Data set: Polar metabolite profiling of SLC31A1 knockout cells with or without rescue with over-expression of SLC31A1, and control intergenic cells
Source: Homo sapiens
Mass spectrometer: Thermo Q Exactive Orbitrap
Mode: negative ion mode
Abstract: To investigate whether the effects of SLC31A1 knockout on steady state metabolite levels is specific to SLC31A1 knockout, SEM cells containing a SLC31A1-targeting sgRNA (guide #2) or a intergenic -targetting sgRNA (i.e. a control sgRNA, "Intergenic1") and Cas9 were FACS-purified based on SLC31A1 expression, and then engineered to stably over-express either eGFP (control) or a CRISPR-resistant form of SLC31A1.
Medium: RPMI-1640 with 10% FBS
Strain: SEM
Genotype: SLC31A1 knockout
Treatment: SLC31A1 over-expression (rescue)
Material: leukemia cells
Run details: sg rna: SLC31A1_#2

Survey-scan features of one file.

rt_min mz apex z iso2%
12.02 380.975 3.6e5 - -
12.02 149.954 3.4e5 - -
12.02 150.952 2.8e5 - -
12.02 200.953 2.8e5 - -
12.02 334.022 2.7e5 - -
12.04 221.939 1.2e6 - -
12.04 281.961 1.0e6 - -
12.04 226.932 8.1e5 - -
12.04 332.007 4.4e5 - -
12.04 243.895 2.2e6 - -
12.04 115.921 7.7e5 - -
12.04 188.913 7.1e5 - -
12.04 616.906 4.5e5 - -
12.04 191.965 3.3e5 - -
12.04 252.960 3.2e5 - -
12.04 212.976 2.9e5 - -
12.04 236.969 2.8e5 - -
12.07 209.976 2.6e6 - -
12.07 289.949 2.2e6 1 -
12.07 594.927 1.6e6 1 16
12.07 348.917 1.6e6 1 -
12.07 283.997 7.4e5 - -
12.07 88.985 5.9e5 - -
12.07 367.927 5.2e5 - -
12.07 211.972 4.8e5 - -
12.07 212.969 4.4e5 - -
12.07 398.968 4.1e5 - -
12.07 261.073 3.7e5 - -
12.07 197.958 3.2e5 - -
12.07 392.904 3.1e5 - -
12.07 162.041 3.0e5 - -
12.09 234.025 1.0e6 - -
12.10 269.943 1.8e6 - -
12.10 402.995 1.3e6 1 -
12.10 138.988 9.7e5 - -
12.10 198.954 9.1e5 - -
12.10 365.931 8.1e5 - -
12.10 271.938 7.8e5 1 -
12.10 588.935 5.7e5 1 -
12.10 88.992 5.3e5 - -
